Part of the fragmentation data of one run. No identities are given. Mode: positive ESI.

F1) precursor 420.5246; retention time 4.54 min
{"ions": [[98.9759, 6], [112.9935, 13], [116.9879, 10], [119.0486, 7], [131.0021, 58], [149.0125, 100], [167.0215, 29], [193.0382, 5], [306.9955, 6], [308.9952, 5], [311.9448, 6], [393.9684, 9], [415.9750, 5]]}

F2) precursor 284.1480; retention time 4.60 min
{"ions": [[118.0635, 7], [126.0549, 4], [130.0647, 4], [131.0046, 6], [131.0731, 10], [142.0488, 68], [144.0796, 18], [145.0884, 4], [146.0953, 40], [149.0141, 9], [154.0499, 37], [164.1094, 5], [167.0202, 6], [168.0650, 13], [172.0741, 12], [175.0626, 4], [190.0860, 100], [191.0864, 5], [192.1020, 7], [210.1125, 53], [242.0801, 9]]}

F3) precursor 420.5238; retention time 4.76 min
{"ions": [[112.9919, 10], [116.9827, 8], [131.0014, 77], [149.0121, 100], [167.0220, 56], [393.9784, 11]]}

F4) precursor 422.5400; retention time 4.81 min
{"ions": [[100.9920, 5], [112.9892, 8], [131.0009, 67], [149.0121, 100], [167.0224, 39], [185.0370, 6], [223.0462, 13], [287.9483, 6], [289.9491, 7], [393.9738, 7]]}

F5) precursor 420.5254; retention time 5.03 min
{"ions": [[98.9751, 13], [112.9904, 20], [116.9867, 12], [119.0023, 8], [131.0016, 88], [149.0124, 100], [167.0226, 80], [185.0303, 10], [338.2335, 11], [393.9662, 14]]}

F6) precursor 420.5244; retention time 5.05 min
{"ions": [[100.9912, 10], [112.9928, 6], [131.0014, 65], [149.0126, 100], [167.0225, 48], [204.9724, 7], [239.0431, 8], [297.9894, 6], [331.9533, 8], [393.9663, 12], [395.9613, 6], [415.9709, 6]]}

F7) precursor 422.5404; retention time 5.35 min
{"ions": [[98.9772, 20], [100.9917, 18], [112.9918, 15], [131.0012, 96], [149.0122, 100], [167.0224, 77], [307.9913, 8], [313.0965, 8], [331.9554, 8], [369.1562, 7], [393.9731, 11], [411.9810, 8], [413.9750, 13], [415.9713, 9]]}

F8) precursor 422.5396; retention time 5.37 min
{"ions": [[98.9771, 23], [112.9911, 30], [116.9866, 7], [118.9997, 10], [131.0008, 86], [134.9965, 9], [149.0127, 100], [167.0237, 42], [287.9472, 9], [292.9271, 9], [393.9692, 11], [413.9833, 9]]}

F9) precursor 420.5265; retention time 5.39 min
{"ions": [[98.9756, 8], [112.9908, 7], [131.0013, 68], [149.0120, 100], [167.0207, 33], [318.0049, 7], [393.9647, 8], [413.9656, 7], [415.9744, 8]]}

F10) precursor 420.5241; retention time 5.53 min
{"ions": [[112.9914, 25], [131.0007, 100], [133.0659, 20], [149.0126, 95], [151.0121, 11], [167.0235, 72], [185.0309, 15], [239.0439, 11], [393.9666, 13], [413.9708, 9]]}

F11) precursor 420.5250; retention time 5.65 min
{"ions": [[98.9760, 7], [112.9911, 17], [116.9855, 9], [118.9976, 7], [131.0012, 100], [149.0131, 95], [167.0233, 42], [290.9267, 7], [395.9734, 8]]}

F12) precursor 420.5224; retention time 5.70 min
{"ions": [[98.9755, 18], [131.0005, 66], [149.0114, 100], [167.0225, 58], [287.9448, 12], [393.9715, 13]]}

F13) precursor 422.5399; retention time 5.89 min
{"ions": [[112.9896, 10], [116.9822, 10], [119.0026, 8], [131.0001, 87], [149.0135, 100], [167.0223, 38], [223.0473, 11], [353.9632, 8], [393.9736, 10], [413.9768, 15], [415.9678, 8]]}

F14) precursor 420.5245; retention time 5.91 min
{"ions": [[98.9769, 10], [131.0016, 61], [149.0123, 100], [167.0241, 39], [239.0459, 8], [393.9680, 9]]}

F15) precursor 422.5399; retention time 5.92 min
{"ions": [[98.9754, 14], [112.9928, 13], [131.0005, 100], [137.0125, 9], [149.0126, 88], [167.0208, 40], [185.0309, 10], [331.9513, 9], [393.9706, 16], [413.9789, 9]]}

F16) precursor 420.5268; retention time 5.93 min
{"ions": [[98.9749, 11], [112.9917, 14], [131.0025, 100], [149.0126, 79], [167.0224, 37], [223.0484, 15], [393.9703, 14]]}

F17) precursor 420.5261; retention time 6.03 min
{"ions": [[98.9758, 20], [112.9917, 20], [116.9854, 12], [131.0015, 98], [149.0126, 100], [167.0223, 69]]}

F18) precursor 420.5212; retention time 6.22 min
{"ions": [[98.9749, 22], [131.0013, 100], [149.0120, 100], [167.0207, 51], [223.0482, 13], [238.9991, 10], [331.9478, 12], [393.9730, 16]]}

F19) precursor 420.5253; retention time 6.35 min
{"ions": [[98.9735, 14], [112.9862, 13], [119.0019, 11], [131.0016, 63], [149.0123, 100], [150.0133, 10], [167.0218, 36], [185.0346, 11], [223.0482, 12], [239.0456, 10], [247.9349, 10], [328.9963, 10], [393.9760, 16], [415.9666, 10]]}

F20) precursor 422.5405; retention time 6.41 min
{"ions": [[98.9733, 10], [112.9921, 18], [116.9894, 9], [131.0015, 100], [149.0116, 98], [167.0222, 46], [393.9692, 14]]}

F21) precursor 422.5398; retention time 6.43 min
{"ions": [[98.9763, 12], [112.9925, 18], [131.0020, 80], [149.0133, 100], [167.0228, 53], [386.0232, 10], [393.9694, 10]]}

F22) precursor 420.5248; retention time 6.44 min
{"ions": [[98.9766, 14], [112.9911, 15], [131.0017, 83], [149.0130, 100], [167.0212, 40], [329.9590, 14], [373.9656, 13], [393.9689, 14], [413.9748, 14]]}

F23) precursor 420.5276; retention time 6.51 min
{"ions": [[98.9759, 10], [130.9999, 63], [149.0109, 100], [167.0233, 57], [219.0148, 9], [265.9449, 9], [331.9643, 11], [351.9611, 9], [413.9713, 11], [415.9795, 10]]}

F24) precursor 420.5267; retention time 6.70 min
{"ions": [[98.9744, 11], [112.9908, 14], [131.0004, 78], [149.0132, 100], [167.0228, 44], [331.9510, 11], [341.2663, 39]]}

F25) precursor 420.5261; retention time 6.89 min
{"ions": [[116.9864, 11], [131.0015, 80], [149.0114, 100], [167.0237, 61], [243.9410, 12], [269.9345, 14], [311.9509, 12], [331.9569, 15]]}

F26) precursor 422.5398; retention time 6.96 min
{"ions": [[98.9758, 14], [131.0015, 74], [149.0113, 100], [167.0239, 53]]}

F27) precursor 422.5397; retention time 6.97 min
{"ions": [[98.9757, 12], [112.9886, 9], [131.0014, 72], [135.0036, 10], [149.0124, 100], [167.0231, 31], [239.0396, 10], [311.9525, 10]]}

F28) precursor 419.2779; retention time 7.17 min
{"ions": [[131.0016, 10], [149.0118, 19], [167.0210, 8], [419.2784, 100]]}

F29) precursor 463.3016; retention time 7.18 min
{"ions": [[149.0160, 5], [203.0532, 4], [463.3051, 100]]}

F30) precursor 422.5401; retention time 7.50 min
{"ions": [[119.0036, 21], [131.0030, 75], [149.0120, 100], [167.0208, 47]]}

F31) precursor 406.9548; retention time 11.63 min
{"ions": [[129.9873, 6], [132.9877, 15], [135.0030, 100], [136.0069, 13], [184.9794, 13], [270.9786, 12]]}

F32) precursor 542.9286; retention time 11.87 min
{"ions": [[129.9876, 10], [132.9875, 15], [135.0032, 100], [158.9639, 8], [184.9810, 10], [226.9496, 12], [268.9641, 5], [270.9786, 19]]}

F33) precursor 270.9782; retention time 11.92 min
{"ions": [[132.9869, 20], [135.0030, 100], [136.0045, 5], [184.9796, 5], [205.0680, 14], [230.1391, 6]]}

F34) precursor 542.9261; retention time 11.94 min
{"ions": [[90.9764, 6], [129.9879, 6], [132.9877, 16], [135.0025, 100], [184.9767, 8], [268.9577, 4], [270.9785, 23]]}

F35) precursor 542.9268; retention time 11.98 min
{"ions": [[129.9867, 6], [132.9862, 16], [135.0036, 100], [158.9655, 9], [184.9819, 9], [226.9505, 5], [270.9774, 12], [296.9937, 5]]}

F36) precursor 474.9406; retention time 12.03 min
{"ions": [[90.9774, 11], [132.9868, 16], [135.0026, 100], [136.0099, 4], [158.9645, 15], [184.9805, 6], [200.9722, 5], [226.9506, 10], [270.9795, 9], [473.3434, 7]]}

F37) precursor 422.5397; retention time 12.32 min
{"ions": [[58.9624, 10], [112.9906, 13], [116.9827, 9], [119.0038, 9], [131.0021, 100], [149.0122, 95], [151.0127, 9], [167.0223, 54], [245.9320, 10], [288.9326, 14], [348.0071, 9], [393.9639, 10], [413.9828, 12], [415.9652, 12]]}

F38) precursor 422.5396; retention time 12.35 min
{"ions": [[98.9760, 12], [112.9911, 14], [116.9889, 9], [131.0017, 75], [149.0116, 100], [151.0053, 7], [166.9812, 5], [167.0236, 52], [223.0523, 6], [236.9325, 6], [243.9404, 6], [288.9892, 6], [331.9463, 7], [393.9651, 14], [395.9662, 6], [413.9782, 8], [415.9654, 8]]}

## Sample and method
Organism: Malus domestica
Mass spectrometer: maXis
Material: apple cider
Strain: Newtown Pippin
